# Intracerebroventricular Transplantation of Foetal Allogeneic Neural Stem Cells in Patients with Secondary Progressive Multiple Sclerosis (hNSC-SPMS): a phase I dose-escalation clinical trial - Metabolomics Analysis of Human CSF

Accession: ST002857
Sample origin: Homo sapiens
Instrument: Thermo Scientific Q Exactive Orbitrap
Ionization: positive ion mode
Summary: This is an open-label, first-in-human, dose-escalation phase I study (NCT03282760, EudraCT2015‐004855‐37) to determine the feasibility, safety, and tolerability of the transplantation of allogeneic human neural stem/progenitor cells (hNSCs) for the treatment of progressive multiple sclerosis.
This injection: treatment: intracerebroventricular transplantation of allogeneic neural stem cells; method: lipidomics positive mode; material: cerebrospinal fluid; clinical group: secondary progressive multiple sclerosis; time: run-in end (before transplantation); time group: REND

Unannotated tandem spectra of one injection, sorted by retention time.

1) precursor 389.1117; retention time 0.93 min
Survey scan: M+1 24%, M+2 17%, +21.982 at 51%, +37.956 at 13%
57.0781 -- 570
59.6462 -- 789
83.0510 -- 729
104.9927 -- 999
135.3886 -- 777

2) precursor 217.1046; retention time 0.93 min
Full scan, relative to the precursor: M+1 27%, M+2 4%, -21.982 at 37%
61.1469 -- 106
72.0005 -- 114
72.7596 -- 109
106.8781 -- 105
113.6235 -- 139
132.2386 -- 114
154.5324 -- 117
199.7585 -- 135
217.1043 -- 999

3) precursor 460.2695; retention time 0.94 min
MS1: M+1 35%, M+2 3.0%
68.9576 -- 109
119.0861 -- 999
135.0802 -- 223
230.9717 -- 125
288.8676 -- 126
327.2958 -- 127

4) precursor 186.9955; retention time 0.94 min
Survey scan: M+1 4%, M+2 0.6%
104.9928 -- 999
145.0971 -- 62

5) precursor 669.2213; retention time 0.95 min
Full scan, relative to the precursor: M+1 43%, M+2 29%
59.0613 -- 999
78.9698 -- 607
133.1531 -- 481
507.0039 -- 524
563.4141 -- 575

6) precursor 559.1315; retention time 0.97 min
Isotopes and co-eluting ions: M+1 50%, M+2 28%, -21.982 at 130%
59.9963 -- 285
157.0273 -- 405
178.8125 -- 462
200.9159 -- 369
272.8068 -- 407
354.3021 -- 386
402.0731 -- 386
559.1282 -- 999

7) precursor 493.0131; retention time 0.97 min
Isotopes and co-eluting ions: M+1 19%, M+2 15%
104.9928 -- 950
163.9175 -- 878
211.2682 -- 999
410.8080 -- 839

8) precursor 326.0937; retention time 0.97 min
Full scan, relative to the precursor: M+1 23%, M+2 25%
51.3622 -- 230
58.8547 -- 252
75.0398 -- 301
115.4103 -- 256
243.0197 -- 291
261.0302 -- 999
288.4765 -- 330

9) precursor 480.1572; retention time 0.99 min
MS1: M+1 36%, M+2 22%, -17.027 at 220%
91.0579 -- 999
119.1080 -- 370
326.2809 -- 409
359.0283 -- 796
385.8084 -- 402

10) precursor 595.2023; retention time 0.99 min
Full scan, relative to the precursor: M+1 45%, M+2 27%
59.0613 -- 999
100.0925 -- 363
125.0254 -- 377
172.0718 -- 396

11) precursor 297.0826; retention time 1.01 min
73.0478 -- 58
91.0581 -- 263
172.0847 -- 59
225.0430 -- 199
256.2621 -- 58
265.0219 -- 64
266.9993 -- 171
281.0512 -- 320
283.0305 -- 999

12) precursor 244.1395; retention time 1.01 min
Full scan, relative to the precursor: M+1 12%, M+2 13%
101.0089 -- 104
119.0192 -- 999
137.0297 -- 640
142.0350 -- 575
160.0454 -- 297
161.0659 -- 860
179.0764 -- 733
184.0817 -- 48

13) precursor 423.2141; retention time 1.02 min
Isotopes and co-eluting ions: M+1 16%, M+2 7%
72.7805 -- 838
97.1487 -- 774
151.3663 -- 843
298.8714 -- 817
421.0070 -- 978
423.2112 -- 999

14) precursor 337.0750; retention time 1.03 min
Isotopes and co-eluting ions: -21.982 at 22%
55.8952 -- 28
167.7901 -- 35
332.9583 -- 39
337.0746 -- 999

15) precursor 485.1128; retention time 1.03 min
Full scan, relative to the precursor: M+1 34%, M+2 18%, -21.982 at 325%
54.0652 -- 189
228.8236 -- 242
385.7951 -- 236
485.1127 -- 999

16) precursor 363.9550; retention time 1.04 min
52.9375 -- 231
100.8942 -- 276
104.9928 -- 999
124.1233 -- 234
274.1021 -- 289
326.0673 -- 259
354.1313 -- 318

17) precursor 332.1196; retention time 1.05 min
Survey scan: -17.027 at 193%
71.9790 -- 217
223.0640 -- 999
225.0437 -- 286
249.2369 -- 254
299.0612 -- 426

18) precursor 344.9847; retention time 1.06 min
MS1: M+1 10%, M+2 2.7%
56.9968 -- 102
74.0109 -- 114
104.9929 -- 999
126.9116 -- 124
261.0300 -- 462
262.9811 -- 309
270.1481 -- 122
303.0552 -- 147

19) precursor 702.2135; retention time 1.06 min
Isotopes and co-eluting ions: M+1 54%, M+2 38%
54.0704 -- 668
56.9744 -- 655
202.0669 -- 823
244.1758 -- 899
252.9025 -- 950
489.7101 -- 999
594.5764 -- 913
613.7036 -- 933

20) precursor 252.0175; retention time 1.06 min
67.9626 -- 866
69.6332 -- 846
80.5976 -- 944
186.0573 -- 993
200.2704 -- 933
226.8050 -- 999

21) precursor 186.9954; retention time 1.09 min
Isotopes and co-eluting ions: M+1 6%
62.8997 -- 61
104.9928 -- 999
145.0970 -- 117

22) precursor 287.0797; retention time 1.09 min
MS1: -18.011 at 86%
62.9963 -- 68
221.1718 -- 89
227.0219 -- 999
227.0411 -- 403
229.0014 -- 429
247.0119 -- 225

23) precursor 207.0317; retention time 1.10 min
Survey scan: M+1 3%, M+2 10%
73.0612 -- 180
105.0484 -- 172
142.0352 -- 400
142.8153 -- 211
143.0361 -- 999
161.0464 -- 436

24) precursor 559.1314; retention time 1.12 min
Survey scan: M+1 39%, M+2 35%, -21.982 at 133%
82.9706 -- 395
105.8763 -- 441
205.7839 -- 444
221.0403 -- 458
287.8096 -- 556
517.7958 -- 469
559.1274 -- 999

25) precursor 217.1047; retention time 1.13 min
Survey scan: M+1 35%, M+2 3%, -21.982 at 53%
53.7895 -- 107
63.8020 -- 121
80.6403 -- 136
100.9941 -- 147
144.4411 -- 137
186.4420 -- 138
217.1047 -- 999

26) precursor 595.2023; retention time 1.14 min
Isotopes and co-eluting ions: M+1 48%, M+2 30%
54.2349 -- 257
58.6329 -- 280
59.0612 -- 999
86.6272 -- 339
151.6254 -- 341
314.9248 -- 382
549.7532 -- 393

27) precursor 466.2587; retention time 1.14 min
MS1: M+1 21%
117.1116 -- 330
191.1064 -- 999
223.7578 -- 307
369.1358 -- 376
455.1615 -- 367

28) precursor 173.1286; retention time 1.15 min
72.0817 -- 205
76.0762 -- 242
119.8923 -- 163
130.1229 -- 244
146.1180 -- 346
155.1173 -- 211
173.1274 -- 999

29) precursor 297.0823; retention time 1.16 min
73.0477 -- 65
91.0580 -- 245
225.0428 -- 149
265.0212 -- 45
266.9988 -- 187
281.0509 -- 269
283.0302 -- 999

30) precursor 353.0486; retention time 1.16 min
66.0783 -- 699
81.9191 -- 841
324.1204 -- 999
343.3844 -- 976

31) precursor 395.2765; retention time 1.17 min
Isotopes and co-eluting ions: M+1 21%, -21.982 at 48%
54.9306 -- 288
89.6075 -- 289
163.7008 -- 346
181.0247 -- 312
225.3261 -- 389
395.2753 -- 999

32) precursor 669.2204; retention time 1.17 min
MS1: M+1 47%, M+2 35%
59.0611 -- 999
354.4059 -- 649
377.2989 -- 657
402.8317 -- 620

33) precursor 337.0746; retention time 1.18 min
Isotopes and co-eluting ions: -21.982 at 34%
51.8735 -- 18
52.4106 -- 17
56.1900 -- 19
61.6443 -- 19
71.8079 -- 23
81.6873 -- 26
82.7050 -- 23
84.3736 -- 23
86.3489 -- 25
101.4265 -- 25
127.8096 -- 27
212.3014 -- 25
337.0747 -- 999

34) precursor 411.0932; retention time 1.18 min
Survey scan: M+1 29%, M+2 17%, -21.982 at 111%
111.8981 -- 6
150.0045 -- 7
277.1188 -- 6
379.8716 -- 7
401.7369 -- 8
406.3054 -- 7
411.0935 -- 999

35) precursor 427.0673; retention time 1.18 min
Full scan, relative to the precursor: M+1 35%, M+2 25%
50.5183 -- 695
57.6400 -- 594
60.4159 -- 627
69.4627 -- 644
97.5438 -- 739
99.7003 -- 797
102.8169 -- 887
133.2070 -- 747
145.1301 -- 708
172.7471 -- 914
220.9134 -- 783
286.1547 -- 865
350.5533 -- 999

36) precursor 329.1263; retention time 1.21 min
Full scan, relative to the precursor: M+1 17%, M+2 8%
92.9686 -- 62
97.8573 -- 72
104.9928 -- 179
111.1030 -- 59
131.1420 -- 63
227.0226 -- 999
229.0015 -- 282
245.0330 -- 131
247.0102 -- 98

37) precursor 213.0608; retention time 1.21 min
51.0028 -- 116
68.9327 -- 134
89.8846 -- 157
103.0255 -- 145
113.9698 -- 169
140.8767 -- 165
171.0141 -- 875
171.0316 -- 999
171.0484 -- 400

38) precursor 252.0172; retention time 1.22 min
146.0454 -- 42
149.0453 -- 41
150.0450 -- 54
167.0553 -- 490
168.0555 -- 999
169.0343 -- 55
170.0352 -- 40
210.1031 -- 219
229.0012 -- 251
229.0211 -- 69
230.9977 -- 79
247.0118 -- 198

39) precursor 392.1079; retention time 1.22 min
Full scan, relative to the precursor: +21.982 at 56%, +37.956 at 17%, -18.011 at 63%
73.0478 -- 238
91.0581 -- 999
167.0556 -- 261
223.0634 -- 327
224.0643 -- 452
225.0616 -- 292
226.0426 -- 413
226.0632 -- 310
227.0400 -- 305
228.0408 -- 385
301.0607 -- 257
302.0597 -- 614
345.9776 -- 217
360.0288 -- 339

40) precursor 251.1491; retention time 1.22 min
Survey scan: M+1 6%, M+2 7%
149.0448 -- 120
167.0554 -- 999
169.0346 -- 47
209.1024 -- 213

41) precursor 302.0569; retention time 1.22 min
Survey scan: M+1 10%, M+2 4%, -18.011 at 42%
57.7906 -- 42
77.3394 -- 49
78.6915 -- 44
160.3813 -- 43
176.3163 -- 45
273.7980 -- 47
286.0272 -- 72
302.0593 -- 999

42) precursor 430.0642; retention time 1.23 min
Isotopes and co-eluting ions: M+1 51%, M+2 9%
62.5609 -- 653
63.1869 -- 640
74.7795 -- 739
91.0582 -- 993
196.5251 -- 761
225.4638 -- 786
232.6254 -- 999
339.7256 -- 842

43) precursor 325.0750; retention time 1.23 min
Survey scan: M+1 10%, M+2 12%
52.0814 -- 84
96.8795 -- 96
191.9393 -- 128
285.0085 -- 169
302.0602 -- 999

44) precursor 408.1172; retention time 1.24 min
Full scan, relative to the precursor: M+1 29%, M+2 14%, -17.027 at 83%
73.0477 -- 250
91.0579 -- 999
110.0727 -- 47
201.9335 -- 46
282.8957 -- 50
324.9859 -- 52
342.9968 -- 315
344.9749 -- 304
359.0283 -- 978
403.7635 -- 53

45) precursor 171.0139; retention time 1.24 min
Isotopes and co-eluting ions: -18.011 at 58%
72.0453 -- 607
72.0568 -- 343
89.0716 -- 999
126.0917 -- 605
127.0947 -- 388
128.9172 -- 477

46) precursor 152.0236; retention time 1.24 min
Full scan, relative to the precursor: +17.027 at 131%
59.9975 -- 880
93.4567 -- 845
117.3279 -- 999

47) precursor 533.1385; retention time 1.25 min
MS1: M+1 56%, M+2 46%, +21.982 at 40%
72.9610 -- 908
129.0497 -- 793
139.8881 -- 979
321.3842 -- 923
379.7160 -- 839
419.4194 -- 999

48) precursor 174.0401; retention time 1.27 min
64.0687 -- 726
66.2672 -- 786
72.6274 -- 872
95.5849 -- 836
98.5931 -- 999
142.3901 -- 795
168.1356 -- 984

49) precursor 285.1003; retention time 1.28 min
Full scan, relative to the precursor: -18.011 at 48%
225.0426 -- 999
225.0619 -- 507
226.0423 -- 45
227.0212 -- 190
227.0406 -- 777
229.0007 -- 44
229.0207 -- 82
247.0116 -- 49

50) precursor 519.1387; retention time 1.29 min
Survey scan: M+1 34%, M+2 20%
81.9037 -- 830
88.0437 -- 779
91.0578 -- 882
434.3051 -- 999

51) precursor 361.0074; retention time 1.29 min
51.5776 -- 98
52.4570 -- 97
86.4325 -- 116
99.3125 -- 120
111.3166 -- 122
277.0069 -- 152
301.0586 -- 999
344.9768 -- 241

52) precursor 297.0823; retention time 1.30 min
73.0475 -- 144
91.0580 -- 250
225.0439 -- 140
266.9994 -- 177
281.0503 -- 339
283.0303 -- 999

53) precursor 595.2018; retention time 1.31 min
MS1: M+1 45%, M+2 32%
59.0613 -- 999
86.0828 -- 472
486.8526 -- 572
535.2574 -- 558

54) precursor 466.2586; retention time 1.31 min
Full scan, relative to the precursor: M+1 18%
79.0042 -- 372
191.1068 -- 999
219.8088 -- 407
222.2790 -- 525
455.9337 -- 539

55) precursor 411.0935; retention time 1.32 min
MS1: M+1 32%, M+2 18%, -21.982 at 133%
93.9094 -- 17
97.0152 -- 15
104.9929 -- 18
110.1333 -- 18
225.8840 -- 16
235.0367 -- 19
247.0029 -- 19
411.0936 -- 999

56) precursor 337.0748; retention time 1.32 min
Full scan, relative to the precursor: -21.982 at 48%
50.3341 -- 153
58.0016 -- 178
82.2305 -- 182
83.3284 -- 185
87.1812 -- 180
182.0241 -- 200
337.0752 -- 999

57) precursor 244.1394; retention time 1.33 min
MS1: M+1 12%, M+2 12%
101.0088 -- 103
119.0192 -- 999
137.0295 -- 646
142.0350 -- 677
160.0456 -- 300
161.0439 -- 44
161.0659 -- 968
179.0765 -- 797
184.0818 -- 71

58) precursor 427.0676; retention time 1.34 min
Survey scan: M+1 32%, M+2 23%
82.7333 -- 915
85.8607 -- 839
85.9514 -- 969
90.0582 -- 814
107.3826 -- 915
114.4331 -- 999
125.6230 -- 981

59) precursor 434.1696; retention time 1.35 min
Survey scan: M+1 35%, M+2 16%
52.5539 -- 639
64.0467 -- 748
66.2304 -- 659
83.6829 -- 789
89.4468 -- 728
91.0583 -- 702
94.1689 -- 999
108.1649 -- 756
126.0541 -- 802
161.7244 -- 905

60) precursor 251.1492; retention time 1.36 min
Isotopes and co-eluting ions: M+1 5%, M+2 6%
135.0805 -- 53
149.0451 -- 106
167.0555 -- 999
209.1025 -- 235
